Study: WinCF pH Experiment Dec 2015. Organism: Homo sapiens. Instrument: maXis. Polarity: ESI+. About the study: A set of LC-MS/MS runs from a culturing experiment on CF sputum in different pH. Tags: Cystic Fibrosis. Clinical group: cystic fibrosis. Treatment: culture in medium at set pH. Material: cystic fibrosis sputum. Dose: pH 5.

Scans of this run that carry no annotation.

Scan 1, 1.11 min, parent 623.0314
mz=112.8965; intensity=33
mz=164.9227; intensity=28
mz=254.0797; intensity=35
mz=371.9673; intensity=32
mz=386.8595; intensity=37
mz=392.7509; intensity=27
mz=395.0511; intensity=37
mz=403.0212; intensity=26
mz=429.9609; intensity=24
mz=441.0961; intensity=34
mz=455.9836; intensity=26
mz=477.9856; intensity=26
mz=478.9817; intensity=45
mz=479.9742; intensity=29
mz=539.0801; intensity=25
mz=539.7034; intensity=34
mz=539.9983; intensity=82
mz=549.9070; intensity=33
mz=558.0183; intensity=26
mz=620.1056; intensity=30
mz=621.5173; intensity=31
mz=623.0273; intensity=100

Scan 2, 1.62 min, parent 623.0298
mz=188.0832; intensity=16
mz=227.0741; intensity=18
mz=272.0792; intensity=23
mz=308.9283; intensity=18
mz=309.9995; intensity=15
mz=341.2359; intensity=19
mz=351.9464; intensity=20
mz=372.8727; intensity=13
mz=372.9457; intensity=19
mz=373.9715; intensity=17
mz=412.4586; intensity=16
mz=412.9796; intensity=12
mz=415.9786; intensity=19
mz=427.0269; intensity=19
mz=433.9688; intensity=28
mz=440.9124; intensity=13
mz=466.9627; intensity=18
mz=478.4641; intensity=22
mz=490.9155; intensity=14
mz=493.9992; intensity=16
mz=540.0024; intensity=31
mz=623.0309; intensity=100

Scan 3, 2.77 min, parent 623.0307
mz=115.0335; intensity=44
mz=189.0823; intensity=39
mz=213.1450; intensity=40
mz=323.0177; intensity=55
mz=326.2234; intensity=47
mz=337.1025; intensity=45
mz=340.0618; intensity=59
mz=357.2397; intensity=51
mz=367.0378; intensity=74
mz=388.0061; intensity=42
mz=393.9693; intensity=42
mz=416.7169; intensity=44
mz=421.1113; intensity=40
mz=441.9775; intensity=49
mz=445.2099; intensity=63
mz=462.2065; intensity=46
mz=477.9847; intensity=43
mz=495.2505; intensity=58
mz=529.1791; intensity=45
mz=540.0054; intensity=100
mz=540.9979; intensity=41
mz=623.0313; intensity=91

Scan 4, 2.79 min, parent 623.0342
mz=103.0077; intensity=44
mz=136.0620; intensity=45
mz=143.0812; intensity=42
mz=144.0650; intensity=39
mz=152.0531; intensity=44
mz=204.0888; intensity=35
mz=216.0833; intensity=37
mz=309.0236; intensity=33
mz=352.0170; intensity=39
mz=367.0756; intensity=37
mz=412.2363; intensity=33
mz=454.9265; intensity=35
mz=457.9761; intensity=39
mz=459.1511; intensity=31
mz=477.9882; intensity=41
mz=495.3917; intensity=35
mz=508.2528; intensity=36
mz=508.8715; intensity=42
mz=539.9973; intensity=100
mz=552.2401; intensity=34
mz=558.0038; intensity=37
mz=623.0264; intensity=47

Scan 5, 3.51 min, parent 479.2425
mz=93.0460; intensity=22
mz=116.0689; intensity=67
mz=117.0787; intensity=25
mz=142.0512; intensity=25
mz=155.0766; intensity=49
mz=173.0894; intensity=46
mz=219.1392; intensity=23
mz=251.1096; intensity=42
mz=263.1234; intensity=33
mz=269.1327; intensity=35
mz=286.1366; intensity=100
mz=287.1399; intensity=26
mz=337.2886; intensity=21
mz=382.2088; intensity=32
mz=383.1934; intensity=40
mz=384.1935; intensity=29
mz=421.7357; intensity=25
mz=423.2189; intensity=22
mz=439.1901; intensity=23
mz=439.2192; intensity=30
mz=440.2106; intensity=31
mz=461.2239; intensity=22

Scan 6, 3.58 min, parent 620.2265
mz=110.0630; intensity=43
mz=127.0814; intensity=43
mz=157.0984; intensity=59
mz=170.0888; intensity=49
mz=216.1360; intensity=42
mz=217.1111; intensity=100
mz=242.0973; intensity=53
mz=261.1085; intensity=52
mz=282.1624; intensity=45
mz=332.2001; intensity=42
mz=365.1776; intensity=43
mz=413.9779; intensity=43
mz=437.2423; intensity=42
mz=444.2058; intensity=42
mz=445.0252; intensity=44
mz=454.1977; intensity=92
mz=456.1699; intensity=48
mz=506.2560; intensity=43
mz=557.2878; intensity=42
mz=559.2619; intensity=53
mz=582.2561; intensity=52
mz=617.7463; intensity=48

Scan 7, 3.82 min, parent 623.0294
mz=159.0705; intensity=32
mz=183.0947; intensity=31
mz=224.8975; intensity=39
mz=225.0406; intensity=38
mz=325.1256; intensity=34
mz=353.1745; intensity=44
mz=356.9918; intensity=46
mz=358.9627; intensity=32
mz=415.9723; intensity=45
mz=436.0461; intensity=38
mz=468.8721; intensity=39
mz=487.1173; intensity=38
mz=509.2038; intensity=34
mz=529.1014; intensity=44
mz=540.0016; intensity=68
mz=540.0375; intensity=43
mz=540.9789; intensity=34
mz=541.0159; intensity=31
mz=558.0240; intensity=51
mz=581.1392; intensity=32
mz=602.0121; intensity=32
mz=623.0297; intensity=100

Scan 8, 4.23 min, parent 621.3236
mz=130.0500; intensity=30
mz=145.0954; intensity=27
mz=171.1081; intensity=28
mz=171.1265; intensity=38
mz=191.1052; intensity=27
mz=233.1466; intensity=30
mz=244.0968; intensity=35
mz=258.1075; intensity=28
mz=263.0974; intensity=42
mz=286.1383; intensity=100
mz=287.1373; intensity=29
mz=292.0454; intensity=28
mz=298.1480; intensity=35
mz=320.1200; intensity=40
mz=331.2156; intensity=30
mz=332.9291; intensity=32
mz=399.2210; intensity=28
mz=405.2105; intensity=87
mz=435.2248; intensity=28
mz=436.2200; intensity=28
mz=447.9409; intensity=31
mz=553.0166; intensity=28

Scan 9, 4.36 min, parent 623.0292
mz=96.9226; intensity=31
mz=120.0768; intensity=28
mz=132.1052; intensity=39
mz=147.1235; intensity=26
mz=172.1069; intensity=27
mz=182.0875; intensity=26
mz=186.1254; intensity=26
mz=245.1259; intensity=34
mz=299.1031; intensity=29
mz=306.8611; intensity=29
mz=332.8820; intensity=24
mz=393.9655; intensity=29
mz=411.9907; intensity=30
mz=465.9197; intensity=31
mz=466.7998; intensity=36
mz=471.3810; intensity=30
mz=472.2360; intensity=24
mz=472.9880; intensity=26
mz=508.8228; intensity=28
mz=540.0153; intensity=100
mz=542.1404; intensity=25
mz=594.2576; intensity=29

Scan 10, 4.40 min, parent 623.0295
mz=141.0202; intensity=43
mz=157.0962; intensity=43
mz=158.0919; intensity=50
mz=171.0914; intensity=33
mz=196.8616; intensity=38
mz=228.1291; intensity=43
mz=257.9735; intensity=48
mz=279.1289; intensity=43
mz=285.1226; intensity=35
mz=354.8207; intensity=42
mz=361.0717; intensity=40
mz=368.9298; intensity=38
mz=371.3738; intensity=50
mz=414.7880; intensity=45
mz=416.9245; intensity=40
mz=441.0633; intensity=38
mz=448.8926; intensity=33
mz=475.9330; intensity=33
mz=501.9630; intensity=33
mz=508.8097; intensity=41
mz=566.2081; intensity=33
mz=623.0227; intensity=100

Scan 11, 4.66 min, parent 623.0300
mz=110.0736; intensity=68
mz=144.0701; intensity=71
mz=189.0826; intensity=65
mz=195.0721; intensity=51
mz=213.1249; intensity=58
mz=217.0638; intensity=69
mz=221.1393; intensity=55
mz=258.1620; intensity=56
mz=280.9187; intensity=56
mz=284.8441; intensity=58
mz=342.2029; intensity=60
mz=361.1926; intensity=70
mz=388.2886; intensity=64
mz=391.1968; intensity=58
mz=391.9521; intensity=58
mz=453.2626; intensity=53
mz=475.9893; intensity=76
mz=492.0092; intensity=61
mz=495.9327; intensity=73
mz=540.0027; intensity=100
mz=540.9888; intensity=60
mz=623.0247; intensity=99

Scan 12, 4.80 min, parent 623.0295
mz=115.0399; intensity=31
mz=159.0730; intensity=29
mz=167.1127; intensity=27
mz=201.1125; intensity=30
mz=218.0752; intensity=31
mz=219.0627; intensity=35
mz=237.0726; intensity=26
mz=262.8817; intensity=28
mz=277.1427; intensity=29
mz=336.1068; intensity=31
mz=355.0712; intensity=35
mz=367.1902; intensity=27
mz=402.1637; intensity=32
mz=429.0217; intensity=28
mz=470.8199; intensity=30
mz=477.9805; intensity=46
mz=531.9908; intensity=26
mz=547.1321; intensity=28
mz=550.1542; intensity=26
mz=606.9549; intensity=33
mz=607.9458; intensity=42
mz=623.0347; intensity=100

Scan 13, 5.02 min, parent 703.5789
mz=115.0378; intensity=14
mz=120.0822; intensity=12
mz=124.9970; intensity=11
mz=127.0457; intensity=10
mz=130.0773; intensity=13
mz=173.0863; intensity=12
mz=184.0707; intensity=100
mz=185.0713; intensity=15
mz=187.1439; intensity=11
mz=214.1185; intensity=12
mz=217.1193; intensity=10
mz=226.9055; intensity=10
mz=258.1139; intensity=10
mz=268.9666; intensity=11
mz=293.2221; intensity=13
mz=323.2466; intensity=11
mz=341.2472; intensity=11
mz=430.1591; intensity=10
mz=504.9915; intensity=11
mz=569.8370; intensity=12
mz=632.2540; intensity=11
mz=644.0253; intensity=12

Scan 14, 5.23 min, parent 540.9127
mz=130.0477; intensity=15
mz=152.0541; intensity=15
mz=152.9956; intensity=32
mz=247.9507; intensity=14
mz=248.2388; intensity=14
mz=249.1448; intensity=15
mz=334.0254; intensity=15
mz=352.9460; intensity=100
mz=353.9521; intensity=21
mz=354.9400; intensity=40
mz=355.9512; intensity=32
mz=356.0009; intensity=15
mz=368.8454; intensity=16
mz=379.0310; intensity=32
mz=380.0234; intensity=16
mz=381.0335; intensity=48
mz=381.0883; intensity=18
mz=382.0224; intensity=17
mz=444.9145; intensity=18
mz=497.2878; intensity=19
mz=538.9187; intensity=26
mz=540.9101; intensity=14

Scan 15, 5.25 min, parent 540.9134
mz=102.0618; intensity=11
mz=129.1053; intensity=11
mz=152.9972; intensity=11
mz=153.0241; intensity=12
mz=153.9551; intensity=10
mz=270.0471; intensity=13
mz=275.1015; intensity=10
mz=282.2780; intensity=12
mz=308.8879; intensity=12
mz=328.8647; intensity=10
mz=339.9706; intensity=11
mz=352.9482; intensity=99
mz=354.9434; intensity=45
mz=355.9457; intensity=23
mz=379.0314; intensity=100
mz=380.0344; intensity=23
mz=381.0300; intensity=46
mz=381.1142; intensity=10
mz=382.0364; intensity=18
mz=406.9946; intensity=16
mz=421.3077; intensity=11
mz=540.9160; intensity=24

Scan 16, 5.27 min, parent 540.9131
mz=152.9988; intensity=22
mz=154.0027; intensity=9
mz=154.9919; intensity=7
mz=200.9576; intensity=6
mz=202.9517; intensity=21
mz=210.0648; intensity=12
mz=235.1035; intensity=6
mz=274.0265; intensity=8
mz=275.0388; intensity=7
mz=352.9446; intensity=88
mz=353.9483; intensity=16
mz=354.9436; intensity=100
mz=355.9463; intensity=16
mz=367.0763; intensity=7
mz=379.0304; intensity=51
mz=380.0341; intensity=16
mz=381.0287; intensity=68
mz=382.0331; intensity=26
mz=459.9499; intensity=9
mz=459.9934; intensity=6
mz=538.9119; intensity=17
mz=540.9128; intensity=52

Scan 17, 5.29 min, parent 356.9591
mz=105.0327; intensity=34
mz=106.0352; intensity=7
mz=107.0125; intensity=5
mz=111.0789; intensity=5
mz=114.0060; intensity=6
mz=120.0195; intensity=24
mz=121.0285; intensity=5
mz=129.0657; intensity=5
mz=138.0309; intensity=9
mz=140.9941; intensity=6
mz=168.9933; intensity=100
mz=169.9948; intensity=15
mz=170.9904; intensity=15
mz=173.0417; intensity=5
mz=194.0773; intensity=5
mz=195.0770; intensity=28
mz=201.9592; intensity=5
mz=205.1899; intensity=5
mz=211.0691; intensity=5
mz=212.0928; intensity=5
mz=213.0351; intensity=5
mz=214.0385; intensity=5

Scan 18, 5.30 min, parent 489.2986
mz=119.0790; intensity=22
mz=155.0768; intensity=22
mz=162.1391; intensity=32
mz=225.1600; intensity=28
mz=258.1170; intensity=30
mz=259.2744; intensity=33
mz=281.2417; intensity=25
mz=297.1293; intensity=22
mz=329.0699; intensity=30
mz=337.0916; intensity=25
mz=356.1472; intensity=25
mz=359.2378; intensity=25
mz=369.1853; intensity=37
mz=370.1217; intensity=23
mz=376.2471; intensity=26
mz=383.0723; intensity=28
mz=387.1921; intensity=23
mz=412.2851; intensity=24
mz=453.2579; intensity=27
mz=470.2806; intensity=38
mz=473.2992; intensity=26
mz=489.3012; intensity=100

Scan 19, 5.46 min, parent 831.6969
mz=184.0706; intensity=100
mz=185.0770; intensity=12
mz=215.1351; intensity=8
mz=264.2698; intensity=14
mz=282.8278; intensity=8
mz=321.2484; intensity=10
mz=340.3042; intensity=11
mz=423.9806; intensity=8
mz=437.1848; intensity=9
mz=438.1622; intensity=8
mz=438.1913; intensity=9
mz=451.2206; intensity=9
mz=455.0970; intensity=14
mz=503.9603; intensity=8
mz=532.2253; intensity=11
mz=541.0165; intensity=9
mz=564.0011; intensity=8
mz=622.0486; intensity=11
mz=667.2827; intensity=9
mz=694.9975; intensity=9
mz=704.9063; intensity=8
mz=806.7341; intensity=8

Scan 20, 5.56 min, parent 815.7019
mz=111.0811; intensity=6
mz=184.0720; intensity=100
mz=185.0719; intensity=13
mz=186.0685; intensity=6
mz=214.9921; intensity=9
mz=305.2126; intensity=6
mz=317.2132; intensity=6
mz=353.2159; intensity=6
mz=374.7641; intensity=6
mz=398.2148; intensity=7
mz=402.6505; intensity=7
mz=438.2173; intensity=7
mz=460.9212; intensity=7
mz=535.8912; intensity=5
mz=543.9194; intensity=6
mz=553.4982; intensity=5
mz=602.6663; intensity=5
mz=664.8555; intensity=6
mz=674.6151; intensity=11
mz=679.1147; intensity=6
mz=699.0542; intensity=6
mz=756.2347; intensity=6

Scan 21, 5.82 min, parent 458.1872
mz=111.0391; intensity=12
mz=119.0864; intensity=23
mz=121.0612; intensity=12
mz=123.1216; intensity=15
mz=174.0185; intensity=13
mz=188.9621; intensity=14
mz=240.1187; intensity=12
mz=242.0634; intensity=12
mz=263.1608; intensity=14
mz=270.2722; intensity=12
mz=291.2407; intensity=12
mz=316.0987; intensity=14
mz=319.1935; intensity=85
mz=320.1940; intensity=40
mz=321.1981; intensity=12
mz=323.2286; intensity=21
mz=337.0733; intensity=12
mz=337.2045; intensity=100
mz=338.2050; intensity=30
mz=339.2229; intensity=13
mz=355.2125; intensity=32
mz=435.3117; intensity=13

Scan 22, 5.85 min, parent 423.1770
mz=95.0878; intensity=11
mz=120.0942; intensity=12
mz=132.1029; intensity=9
mz=142.9367; intensity=100
mz=143.9411; intensity=12
mz=150.0312; intensity=11
mz=165.1628; intensity=10
mz=182.0740; intensity=8
mz=193.1028; intensity=9
mz=199.1187; intensity=12
mz=210.0911; intensity=9
mz=224.1231; intensity=9
mz=227.0641; intensity=10
mz=229.0546; intensity=8
mz=229.1148; intensity=8
mz=267.0171; intensity=10
mz=281.2617; intensity=8
mz=287.0355; intensity=10
mz=313.1965; intensity=9
mz=321.2408; intensity=11
mz=331.2191; intensity=9
mz=355.2085; intensity=11

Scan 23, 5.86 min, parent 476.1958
mz=97.9941; intensity=13
mz=119.0841; intensity=30
mz=135.0945; intensity=21
mz=153.0952; intensity=14
mz=182.0257; intensity=14
mz=195.9531; intensity=17
mz=224.1856; intensity=18
mz=227.0701; intensity=13
mz=231.9843; intensity=16
mz=248.1354; intensity=19
mz=262.9687; intensity=14
mz=278.2790; intensity=14
mz=283.1023; intensity=15
mz=293.3036; intensity=16
mz=319.1934; intensity=98
mz=331.2263; intensity=17
mz=335.1554; intensity=15
mz=337.2025; intensity=100
mz=355.2038; intensity=18
mz=360.2218; intensity=17
mz=417.1513; intensity=16
mz=456.3655; intensity=14

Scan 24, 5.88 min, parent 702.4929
mz=104.1143; intensity=7
mz=106.0891; intensity=6
mz=111.0454; intensity=5
mz=119.0883; intensity=6
mz=142.9392; intensity=6
mz=184.0705; intensity=43
mz=185.0719; intensity=6
mz=288.2393; intensity=5
mz=288.2871; intensity=100
mz=289.2923; intensity=20
mz=303.2249; intensity=10
mz=333.2846; intensity=5
mz=338.2000; intensity=5
mz=339.2758; intensity=7
mz=361.1281; intensity=7
mz=421.1204; intensity=5
mz=421.2053; intensity=6
mz=427.1996; intensity=5
mz=437.1889; intensity=8
mz=459.1814; intensity=5
mz=553.0585; intensity=6
mz=700.4160; intensity=5

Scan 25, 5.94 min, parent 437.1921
mz=109.0684; intensity=20
mz=111.1167; intensity=12
mz=129.0793; intensity=12
mz=129.0996; intensity=13
mz=204.0809; intensity=11
mz=212.1276; intensity=11
mz=220.0349; intensity=11
mz=230.0245; intensity=11
mz=281.1817; intensity=14
mz=295.1315; intensity=14
mz=296.1912; intensity=13
mz=303.1256; intensity=12
mz=304.1230; intensity=14
mz=304.8202; intensity=11
mz=331.2264; intensity=19
mz=337.2049; intensity=11
mz=343.2110; intensity=12
mz=365.3261; intensity=12
mz=385.8047; intensity=11
mz=419.1882; intensity=16
mz=435.2704; intensity=12
mz=437.1915; intensity=100

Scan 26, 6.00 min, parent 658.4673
mz=119.0833; intensity=8
mz=127.0433; intensity=9
mz=135.0783; intensity=8
mz=211.0719; intensity=9
mz=244.2608; intensity=100
mz=245.2650; intensity=32
mz=246.2790; intensity=11
mz=264.2629; intensity=8
mz=273.3004; intensity=9
mz=283.1886; intensity=7
mz=320.2296; intensity=9
mz=337.0914; intensity=8
mz=337.2098; intensity=8
mz=339.1901; intensity=8
mz=339.2191; intensity=9
mz=497.8817; intensity=7
mz=504.0354; intensity=8
mz=511.1119; intensity=8
mz=580.1474; intensity=9
mz=581.2684; intensity=9
mz=617.8699; intensity=7
mz=622.9702; intensity=9

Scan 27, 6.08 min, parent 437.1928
mz=110.0715; intensity=4
mz=123.0578; intensity=3
mz=131.0450; intensity=3
mz=133.1012; intensity=3
mz=144.0224; intensity=3
mz=151.1145; intensity=4
mz=176.0703; intensity=2
mz=216.9526; intensity=3
mz=220.1059; intensity=3
mz=242.9120; intensity=4
mz=260.0885; intensity=3
mz=277.8650; intensity=3
mz=283.1289; intensity=3
mz=299.2615; intensity=4
mz=301.2112; intensity=3
mz=303.1157; intensity=13
mz=304.1287; intensity=3
mz=319.3201; intensity=3
mz=334.1675; intensity=3
mz=347.3264; intensity=3
mz=387.2396; intensity=3
mz=437.1928; intensity=100

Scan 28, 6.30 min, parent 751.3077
mz=184.0742; intensity=8
mz=187.0650; intensity=3
mz=204.0818; intensity=7
mz=226.0140; intensity=3
mz=282.8275; intensity=4
mz=327.2297; intensity=4
mz=336.2213; intensity=7
mz=336.2498; intensity=4
mz=337.1013; intensity=24
mz=337.2287; intensity=5
mz=338.1802; intensity=4
mz=366.1587; intensity=6
mz=419.1637; intensity=3
mz=437.1905; intensity=100
mz=438.1966; intensity=21
mz=439.1880; intensity=7
mz=441.3134; intensity=4
mz=455.2112; intensity=4
mz=542.9692; intensity=4
mz=566.8227; intensity=3
mz=606.5865; intensity=4
mz=634.1948; intensity=3

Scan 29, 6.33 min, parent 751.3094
mz=104.1042; intensity=7
mz=121.1028; intensity=8
mz=184.0719; intensity=13
mz=186.0684; intensity=7
mz=216.1361; intensity=11
mz=245.0604; intensity=6
mz=267.0918; intensity=8
mz=308.1996; intensity=6
mz=315.9926; intensity=7
mz=317.2271; intensity=11
mz=337.1026; intensity=100
mz=337.1676; intensity=8
mz=338.1057; intensity=15
mz=366.1357; intensity=7
mz=388.0061; intensity=8
mz=437.1899; intensity=86
mz=438.1909; intensity=19
mz=441.8480; intensity=7
mz=458.1807; intensity=7
mz=571.4608; intensity=7
mz=598.5734; intensity=7
mz=615.8408; intensity=9

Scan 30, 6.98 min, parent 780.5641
mz=117.0637; intensity=13
mz=168.0624; intensity=13
mz=184.0724; intensity=100
mz=290.0883; intensity=12
mz=341.3021; intensity=95
mz=342.3068; intensity=15
mz=363.8532; intensity=14
mz=365.1369; intensity=16
mz=381.1642; intensity=12
mz=414.2695; intensity=17
mz=435.2205; intensity=14
mz=464.3041; intensity=23
mz=465.3213; intensity=14
mz=466.3402; intensity=19
mz=470.2809; intensity=12
mz=479.2777; intensity=14
mz=482.3190; intensity=64
mz=483.3260; intensity=20
mz=538.3928; intensity=12
mz=617.6281; intensity=12
mz=658.5244; intensity=14
mz=721.4808; intensity=23
